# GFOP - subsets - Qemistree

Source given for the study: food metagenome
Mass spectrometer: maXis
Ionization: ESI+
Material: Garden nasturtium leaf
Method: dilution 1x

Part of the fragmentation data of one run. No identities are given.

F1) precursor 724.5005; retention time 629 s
<peaks>
  <peak mz="81.0713" height="25"/>
  <peak mz="95.0860" height="38"/>
  <peak mz="109.1025" height="50"/>
  <peak mz="121.1026" height="31"/>
  <peak mz="123.1180" height="41"/>
  <peak mz="135.1179" height="33"/>
  <peak mz="137.1330" height="31"/>
  <peak mz="148.9980" height="1000"/>
  <peak mz="167.0090" height="99"/>
  <peak mz="183.0429" height="47"/>
  <peak mz="184.0738" height="93"/>
  <peak mz="239.2389" height="45"/>
  <peak mz="263.2369" height="66"/>
  <peak mz="265.2529" height="40"/>
  <peak mz="337.2766" height="51"/>
  <peak mz="339.2911" height="49"/>
  <peak mz="443.2560" height="61"/>
  <peak mz="461.2679" height="28"/>
  <peak mz="467.2567" height="128"/>
  <peak mz="468.2578" height="23"/>
  <peak mz="575.5057" height="399"/>
  <peak mz="576.5071" height="131"/>
  <peak mz="577.5152" height="50"/>
  <peak mz="578.5234" height="116"/>
  <peak mz="579.5273" height="195"/>
  <peak mz="580.5314" height="313"/>
  <peak mz="581.5318" height="50"/>
  <peak mz="597.4872" height="684"/>
  <peak mz="598.4914" height="234"/>
  <peak mz="599.5007" height="140"/>
  <peak mz="600.5060" height="45"/>
  <peak mz="601.5223" height="527"/>
  <peak mz="602.5262" height="173"/>
  <peak mz="603.5341" height="35"/>
  <peak mz="615.4952" height="53"/>
  <peak mz="724.4997" height="379"/>
</peaks>

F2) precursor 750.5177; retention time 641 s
<peaks>
  <peak mz="95.0867" height="59"/>
  <peak mz="97.1010" height="41"/>
  <peak mz="121.1016" height="47"/>
  <peak mz="123.1175" height="50"/>
  <peak mz="135.1183" height="56"/>
  <peak mz="148.9976" height="1000"/>
  <peak mz="149.1335" height="36"/>
  <peak mz="167.0074" height="87"/>
  <peak mz="184.0739" height="216"/>
  <peak mz="263.2375" height="44"/>
  <peak mz="265.2549" height="114"/>
  <peak mz="266.2578" height="74"/>
  <peak mz="308.2983" height="56"/>
  <peak mz="309.2983" height="54"/>
  <peak mz="340.2910" height="54"/>
  <peak mz="341.2979" height="40"/>
  <peak mz="467.2518" height="69"/>
  <peak mz="469.2702" height="69"/>
  <peak mz="575.5062" height="99"/>
  <peak mz="576.5069" height="203"/>
  <peak mz="577.5170" height="67"/>
  <peak mz="579.5338" height="50"/>
  <peak mz="601.5195" height="277"/>
  <peak mz="602.5246" height="115"/>
  <peak mz="603.5309" height="71"/>
  <peak mz="604.5417" height="293"/>
  <peak mz="605.5428" height="732"/>
  <peak mz="606.5455" height="962"/>
  <peak mz="607.5479" height="186"/>
  <peak mz="621.4816" height="41"/>
  <peak mz="623.5029" height="618"/>
  <peak mz="624.5045" height="295"/>
  <peak mz="625.5132" height="84"/>
  <peak mz="747.4973" height="55"/>
  <peak mz="747.5699" height="47"/>
  <peak mz="750.5154" height="328"/>
</peaks>

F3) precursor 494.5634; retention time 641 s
<peaks>
  <peak mz="187.0367" height="972"/>
  <peak mz="242.2459" height="305"/>
  <peak mz="242.2850" height="303"/>
  <peak mz="243.2915" height="235"/>
  <peak mz="256.2672" height="283"/>
  <peak mz="453.3345" height="398"/>
  <peak mz="492.5502" height="1000"/>
</peaks>

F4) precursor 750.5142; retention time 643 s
<peaks>
  <peak mz="95.0858" height="54"/>
  <peak mz="109.1027" height="32"/>
  <peak mz="121.0995" height="41"/>
  <peak mz="123.1165" height="32"/>
  <peak mz="135.1167" height="43"/>
  <peak mz="148.9975" height="1000"/>
  <peak mz="167.0092" height="92"/>
  <peak mz="184.0733" height="156"/>
  <peak mz="263.2372" height="47"/>
  <peak mz="265.2527" height="70"/>
  <peak mz="266.2584" height="55"/>
  <peak mz="267.2629" height="29"/>
  <peak mz="309.2980" height="32"/>
  <peak mz="340.2919" height="36"/>
  <peak mz="467.2524" height="85"/>
  <peak mz="469.2656" height="78"/>
  <peak mz="575.5021" height="80"/>
  <peak mz="576.5074" height="160"/>
  <peak mz="577.5090" height="40"/>
  <peak mz="579.5350" height="51"/>
  <peak mz="601.5211" height="336"/>
  <peak mz="602.5221" height="151"/>
  <peak mz="603.5324" height="71"/>
  <peak mz="604.5384" height="252"/>
  <peak mz="605.5417" height="546"/>
  <peak mz="606.5450" height="662"/>
  <peak mz="607.5487" height="97"/>
  <peak mz="623.5037" height="724"/>
  <peak mz="624.5070" height="271"/>
  <peak mz="625.5117" height="100"/>
  <peak mz="641.5159" height="46"/>
  <peak mz="746.8505" height="31"/>
  <peak mz="747.4888" height="46"/>
  <peak mz="747.8528" height="30"/>
  <peak mz="748.5060" height="32"/>
  <peak mz="750.5137" height="422"/>
</peaks>

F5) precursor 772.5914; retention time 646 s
<peaks>
  <peak mz="81.0733" height="38"/>
  <peak mz="109.1034" height="40"/>
  <peak mz="123.1173" height="48"/>
  <peak mz="137.1310" height="41"/>
  <peak mz="173.1182" height="38"/>
  <peak mz="175.1475" height="52"/>
  <peak mz="183.0402" height="98"/>
  <peak mz="184.0738" height="962"/>
  <peak mz="195.0036" height="151"/>
  <peak mz="198.0885" height="36"/>
  <peak mz="247.2372" height="43"/>
  <peak mz="263.2383" height="40"/>
  <peak mz="265.2531" height="52"/>
  <peak mz="337.1708" height="72"/>
  <peak mz="337.2769" height="165"/>
  <peak mz="339.2891" height="111"/>
  <peak mz="475.2922" height="32"/>
  <peak mz="489.3570" height="32"/>
  <peak mz="491.3730" height="147"/>
  <peak mz="492.3787" height="41"/>
  <peak mz="493.3905" height="36"/>
  <peak mz="575.5023" height="275"/>
  <peak mz="576.5082" height="107"/>
  <peak mz="599.5036" height="76"/>
  <peak mz="601.5211" height="1000"/>
  <peak mz="602.5248" height="448"/>
  <peak mz="603.5317" height="162"/>
  <peak mz="604.5428" height="95"/>
  <peak mz="627.5465" height="44"/>
  <peak mz="628.5424" height="83"/>
  <peak mz="629.5566" height="101"/>
  <peak mz="630.5557" height="70"/>
  <peak mz="755.6329" height="31"/>
  <peak mz="769.4749" height="53"/>
  <peak mz="769.5976" height="55"/>
  <peak mz="772.5994" height="99"/>
</peaks>

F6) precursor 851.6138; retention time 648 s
<peaks>
  <peak mz="108.0848" height="75"/>
  <peak mz="115.0757" height="135"/>
  <peak mz="117.0902" height="142"/>
  <peak mz="123.0933" height="56"/>
  <peak mz="124.0873" height="1000"/>
  <peak mz="125.0790" height="215"/>
  <peak mz="126.0683" height="67"/>
  <peak mz="130.0858" height="51"/>
  <peak mz="137.1103" height="67"/>
  <peak mz="151.0911" height="54"/>
  <peak mz="151.1238" height="37"/>
  <peak mz="152.0823" height="67"/>
  <peak mz="157.1213" height="59"/>
  <peak mz="175.1324" height="138"/>
  <peak mz="183.0406" height="42"/>
  <peak mz="184.0741" height="52"/>
  <peak mz="233.1703" height="87"/>
  <peak mz="251.1837" height="47"/>
  <peak mz="263.2342" height="43"/>
  <peak mz="291.2202" height="78"/>
  <peak mz="309.2168" height="40"/>
  <peak mz="367.2697" height="39"/>
  <peak mz="575.5075" height="81"/>
  <peak mz="576.5016" height="87"/>
  <peak mz="600.5033" height="37"/>
  <peak mz="601.5213" height="733"/>
  <peak mz="602.5254" height="166"/>
  <peak mz="603.5289" height="166"/>
</peaks>

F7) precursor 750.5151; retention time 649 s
<peaks>
  <peak mz="95.0856" height="23"/>
  <peak mz="109.1017" height="23"/>
  <peak mz="121.1001" height="20"/>
  <peak mz="123.1178" height="23"/>
  <peak mz="148.9978" height="1000"/>
  <peak mz="167.0084" height="84"/>
  <peak mz="183.0429" height="22"/>
  <peak mz="184.0741" height="147"/>
  <peak mz="247.2394" height="24"/>
  <peak mz="263.2375" height="28"/>
  <peak mz="265.2541" height="44"/>
  <peak mz="266.2550" height="37"/>
  <peak mz="313.2761" height="29"/>
  <peak mz="467.2531" height="93"/>
  <peak mz="469.2699" height="73"/>
  <peak mz="487.2798" height="23"/>
  <peak mz="575.5067" height="79"/>
  <peak mz="576.5094" height="129"/>
  <peak mz="577.5159" height="26"/>
  <peak mz="579.5337" height="30"/>
  <peak mz="601.5196" height="329"/>
  <peak mz="602.5244" height="120"/>
  <peak mz="603.5215" height="37"/>
  <peak mz="604.5361" height="51"/>
  <peak mz="605.5427" height="144"/>
  <peak mz="606.5472" height="184"/>
  <peak mz="621.4838" height="30"/>
  <peak mz="623.5028" height="810"/>
  <peak mz="624.5059" height="242"/>
  <peak mz="625.5093" height="65"/>
  <peak mz="626.5119" height="21"/>
  <peak mz="641.5134" height="41"/>
  <peak mz="747.4949" height="37"/>
  <peak mz="748.4990" height="22"/>
  <peak mz="750.5153" height="430"/>
</peaks>

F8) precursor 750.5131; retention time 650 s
<peaks>
  <peak mz="95.0865" height="41"/>
  <peak mz="121.1012" height="37"/>
  <peak mz="135.1187" height="37"/>
  <peak mz="148.9980" height="1000"/>
  <peak mz="150.0026" height="32"/>
  <peak mz="167.0095" height="86"/>
  <peak mz="184.0733" height="150"/>
  <peak mz="263.2374" height="24"/>
  <peak mz="265.2537" height="30"/>
  <peak mz="266.2556" height="24"/>
  <peak mz="313.2752" height="44"/>
  <peak mz="467.2525" height="95"/>
  <peak mz="468.2559" height="25"/>
  <peak mz="469.2704" height="69"/>
  <peak mz="470.2802" height="20"/>
  <peak mz="485.2644" height="29"/>
  <peak mz="575.5084" height="51"/>
  <peak mz="576.5091" height="125"/>
  <peak mz="577.5157" height="38"/>
  <peak mz="579.5347" height="30"/>
  <peak mz="601.5205" height="314"/>
  <peak mz="602.5244" height="110"/>
  <peak mz="603.5291" height="40"/>
  <peak mz="604.5395" height="53"/>
  <peak mz="605.5432" height="114"/>
  <peak mz="606.5466" height="154"/>
  <peak mz="621.4865" height="27"/>
  <peak mz="622.4908" height="22"/>
  <peak mz="623.5038" height="685"/>
  <peak mz="624.5076" height="259"/>
  <peak mz="625.5104" height="82"/>
  <peak mz="641.5140" height="38"/>
  <peak mz="747.5013" height="29"/>
  <peak mz="750.5154" height="384"/>
</peaks>

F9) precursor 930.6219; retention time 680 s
<peaks>
  <peak mz="87.0464" height="29"/>
  <peak mz="117.0897" height="28"/>
  <peak mz="175.1360" height="27"/>
  <peak mz="475.2881" height="46"/>
  <peak mz="533.3259" height="37"/>
  <peak mz="649.4088" height="50"/>
  <peak mz="930.6213" height="1000"/>
</peaks>

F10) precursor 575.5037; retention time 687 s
<peaks>
  <peak mz="81.0694" height="61"/>
  <peak mz="95.0857" height="104"/>
  <peak mz="107.0864" height="79"/>
  <peak mz="109.1017" height="132"/>
  <peak mz="239.2409" height="114"/>
  <peak mz="263.2371" height="95"/>
  <peak mz="575.5081" height="1000"/>
</peaks>

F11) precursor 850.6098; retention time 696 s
<peaks>
  <peak mz="123.0920" height="130"/>
  <peak mz="124.0874" height="1000"/>
  <peak mz="125.0837" height="235"/>
  <peak mz="126.0696" height="29"/>
  <peak mz="183.0408" height="54"/>
  <peak mz="263.2355" height="38"/>
  <peak mz="265.2581" height="27"/>
  <peak mz="601.5192" height="536"/>
  <peak mz="602.5233" height="237"/>
  <peak mz="603.5253" height="47"/>
  <peak mz="604.5286" height="24"/>
</peaks>

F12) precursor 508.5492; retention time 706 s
<peaks>
  <peak mz="256.2631" height="68"/>
  <peak mz="284.2918" height="35"/>
  <peak mz="381.3300" height="33"/>
  <peak mz="506.5677" height="33"/>
  <peak mz="508.5470" height="1000"/>
</peaks>

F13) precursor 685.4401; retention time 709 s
<peaks>
  <peak mz="665.4625" height="10"/>
  <peak mz="685.4379" height="1000"/>
</peaks>

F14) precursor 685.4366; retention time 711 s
<peaks>
  <peak mz="609.4095" height="6"/>
  <peak mz="685.4369" height="1000"/>
</peaks>

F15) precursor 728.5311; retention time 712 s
<peaks>
  <peak mz="95.0866" height="30"/>
  <peak mz="109.1012" height="32"/>
  <peak mz="121.1009" height="27"/>
  <peak mz="123.1183" height="25"/>
  <peak mz="137.1331" height="34"/>
  <peak mz="148.9967" height="36"/>
  <peak mz="161.1333" height="21"/>
  <peak mz="183.0426" height="85"/>
  <peak mz="201.0516" height="21"/>
  <peak mz="263.2358" height="57"/>
  <peak mz="265.2519" height="60"/>
  <peak mz="337.2743" height="54"/>
  <peak mz="339.2883" height="70"/>
  <peak mz="599.5008" height="36"/>
  <peak mz="601.5205" height="1000"/>
  <peak mz="602.5244" height="375"/>
  <peak mz="603.5276" height="95"/>
  <peak mz="685.4371" height="421"/>
  <peak mz="686.4387" height="178"/>
  <peak mz="687.4454" height="29"/>
  <peak mz="725.5023" height="32"/>
</peaks>

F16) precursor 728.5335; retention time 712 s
<peaks>
  <peak mz="95.0861" height="43"/>
  <peak mz="109.1017" height="22"/>
  <peak mz="121.1014" height="33"/>
  <peak mz="123.1167" height="25"/>
  <peak mz="135.1160" height="32"/>
  <peak mz="137.1323" height="22"/>
  <peak mz="148.9986" height="34"/>
  <peak mz="149.1339" height="37"/>
  <peak mz="183.0426" height="80"/>
  <peak mz="201.0541" height="22"/>
  <peak mz="245.2257" height="22"/>
  <peak mz="247.2409" height="30"/>
  <peak mz="263.2371" height="66"/>
  <peak mz="265.2514" height="77"/>
  <peak mz="337.2764" height="84"/>
  <peak mz="339.2910" height="95"/>
  <peak mz="599.4954" height="28"/>
  <peak mz="601.5211" height="1000"/>
  <peak mz="602.5236" height="359"/>
  <peak mz="603.5264" height="105"/>
  <peak mz="685.4364" height="191"/>
  <peak mz="686.4391" height="100"/>
  <peak mz="687.4437" height="22"/>
  <peak mz="725.5054" height="35"/>
</peaks>

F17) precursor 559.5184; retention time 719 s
<peaks>
  <peak mz="559.3782" height="15"/>
  <peak mz="559.5181" height="1000"/>
</peaks>

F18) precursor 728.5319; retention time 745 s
<peaks>
  <peak mz="83.0862" height="22"/>
  <peak mz="95.0875" height="41"/>
  <peak mz="109.1026" height="46"/>
  <peak mz="121.1018" height="39"/>
  <peak mz="123.1179" height="42"/>
  <peak mz="133.0997" height="23"/>
  <peak mz="135.1177" height="48"/>
  <peak mz="137.1346" height="26"/>
  <peak mz="148.9993" height="109"/>
  <peak mz="149.1353" height="28"/>
  <peak mz="150.0018" height="21"/>
  <peak mz="155.0129" height="28"/>
  <peak mz="161.1334" height="21"/>
  <peak mz="183.0413" height="97"/>
  <peak mz="245.2250" height="25"/>
  <peak mz="263.2379" height="61"/>
  <peak mz="265.2492" height="57"/>
  <peak mz="266.2573" height="28"/>
  <peak mz="319.2674" height="24"/>
  <peak mz="337.2753" height="58"/>
  <peak mz="339.2897" height="96"/>
  <peak mz="577.5174" height="28"/>
  <peak mz="598.4895" height="41"/>
  <peak mz="599.4956" height="94"/>
  <peak mz="600.4941" height="25"/>
  <peak mz="601.5197" height="1000"/>
  <peak mz="602.5234" height="377"/>
  <peak mz="603.5264" height="82"/>
  <peak mz="725.1484" height="32"/>
  <peak mz="725.5000" height="160"/>
  <peak mz="726.4888" height="28"/>
</peaks>

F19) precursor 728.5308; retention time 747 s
<peaks>
  <peak mz="95.0857" height="34"/>
  <peak mz="109.1024" height="53"/>
  <peak mz="121.0983" height="21"/>
  <peak mz="123.1173" height="40"/>
  <peak mz="133.1038" height="27"/>
  <peak mz="135.1165" height="60"/>
  <peak mz="137.1321" height="22"/>
  <peak mz="148.9994" height="150"/>
  <peak mz="149.1355" height="24"/>
  <peak mz="163.1485" height="26"/>
  <peak mz="183.0420" height="72"/>
  <peak mz="245.2279" height="32"/>
  <peak mz="263.2400" height="63"/>
  <peak mz="265.2508" height="59"/>
  <peak mz="337.2745" height="52"/>
  <peak mz="339.2899" height="95"/>
  <peak mz="576.5072" height="22"/>
  <peak mz="577.5080" height="51"/>
  <peak mz="598.4823" height="47"/>
  <peak mz="599.4860" height="90"/>
  <peak mz="600.5027" height="29"/>
  <peak mz="601.5209" height="1000"/>
  <peak mz="602.5244" height="380"/>
  <peak mz="603.5267" height="90"/>
  <peak mz="604.5333" height="21"/>
  <peak mz="661.5363" height="37"/>
  <peak mz="685.4404" height="27"/>
  <peak mz="724.5086" height="23"/>
  <peak mz="724.8156" height="28"/>
  <peak mz="725.1426" height="55"/>
  <peak mz="725.4932" height="192"/>
  <peak mz="725.8239" height="42"/>
  <peak mz="726.5002" height="50"/>
</peaks>

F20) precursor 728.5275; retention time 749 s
<peaks>
  <peak mz="95.0855" height="78"/>
  <peak mz="121.1050" height="31"/>
  <peak mz="123.1196" height="27"/>
  <peak mz="135.1161" height="32"/>
  <peak mz="148.9960" height="167"/>
  <peak mz="149.1333" height="21"/>
  <peak mz="149.9986" height="22"/>
  <peak mz="163.1491" height="26"/>
  <peak mz="167.1438" height="25"/>
  <peak mz="183.0436" height="61"/>
  <peak mz="245.2283" height="20"/>
  <peak mz="263.2359" height="51"/>
  <peak mz="265.2579" height="47"/>
  <peak mz="337.2729" height="50"/>
  <peak mz="339.2894" height="115"/>
  <peak mz="576.5102" height="25"/>
  <peak mz="577.5135" height="50"/>
  <peak mz="598.4927" height="50"/>
  <peak mz="599.4909" height="125"/>
  <peak mz="600.4892" height="29"/>
  <peak mz="601.5192" height="1000"/>
  <peak mz="602.5204" height="341"/>
  <peak mz="603.5280" height="83"/>
  <peak mz="605.5505" height="26"/>
  <peak mz="724.8165" height="76"/>
  <peak mz="725.1508" height="94"/>
  <peak mz="725.4935" height="201"/>
  <peak mz="725.8171" height="58"/>
  <peak mz="726.5045" height="50"/>
</peaks>

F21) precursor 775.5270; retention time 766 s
<peaks>
  <peak mz="148.9972" height="373"/>
  <peak mz="167.0070" height="58"/>
  <peak mz="183.0410" height="45"/>
  <peak mz="184.0736" height="1000"/>
  <peak mz="185.0773" height="59"/>
  <peak mz="195.0026" height="193"/>
  <peak mz="326.2116" height="38"/>
  <peak mz="337.2733" height="37"/>
  <peak mz="340.2858" height="49"/>
  <peak mz="467.2527" height="53"/>
  <peak mz="489.2429" height="44"/>
  <peak mz="579.5489" height="36"/>
  <peak mz="580.5387" height="40"/>
  <peak mz="601.5244" height="180"/>
  <peak mz="602.5250" height="96"/>
  <peak mz="627.5428" height="130"/>
  <peak mz="628.5083" height="39"/>
  <peak mz="628.5375" height="67"/>
  <peak mz="629.5482" height="38"/>
  <peak mz="649.5151" height="333"/>
  <peak mz="650.5240" height="152"/>
  <peak mz="651.5273" height="48"/>
  <peak mz="771.4919" height="115"/>
  <peak mz="772.4969" height="396"/>
  <peak mz="772.5781" height="101"/>
  <peak mz="772.6282" height="38"/>
  <peak mz="773.5016" height="121"/>
  <peak mz="773.5823" height="62"/>
  <peak mz="775.5249" height="364"/>
</peaks>

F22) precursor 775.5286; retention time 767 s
<peaks>
  <peak mz="95.0859" height="42"/>
  <peak mz="109.1011" height="37"/>
  <peak mz="148.9961" height="389"/>
  <peak mz="167.0070" height="54"/>
  <peak mz="183.0419" height="52"/>
  <peak mz="184.0723" height="1000"/>
  <peak mz="185.0763" height="36"/>
  <peak mz="195.0031" height="147"/>
  <peak mz="339.2873" height="62"/>
  <peak mz="467.2580" height="55"/>
  <peak mz="495.2845" height="43"/>
  <peak mz="601.5201" height="253"/>
  <peak mz="602.5228" height="108"/>
  <peak mz="627.5364" height="116"/>
  <peak mz="628.5366" height="76"/>
  <peak mz="649.5183" height="379"/>
  <peak mz="650.5147" height="129"/>
  <peak mz="651.5331" height="50"/>
  <peak mz="771.4953" height="98"/>
  <peak mz="772.4911" height="314"/>
  <peak mz="772.5959" height="83"/>
  <peak mz="773.4575" height="58"/>
  <peak mz="773.5103" height="146"/>
  <peak mz="773.5912" height="76"/>
  <peak mz="775.5286" height="485"/>
</peaks>

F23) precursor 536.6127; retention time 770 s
<peaks>
  <peak mz="282.2818" height="97"/>
  <peak mz="534.5651" height="110"/>
  <peak mz="536.6138" height="1000"/>
</peaks>

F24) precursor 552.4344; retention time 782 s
<peaks>
  <peak mz="95.0872" height="28"/>
  <peak mz="105.0725" height="31"/>
  <peak mz="119.0863" height="29"/>
  <peak mz="133.1017" height="37"/>
  <peak mz="147.1149" height="31"/>
  <peak mz="197.1302" height="41"/>
  <peak mz="217.1565" height="33"/>
  <peak mz="225.1666" height="29"/>
  <peak mz="550.6299" height="1000"/>
</peaks>
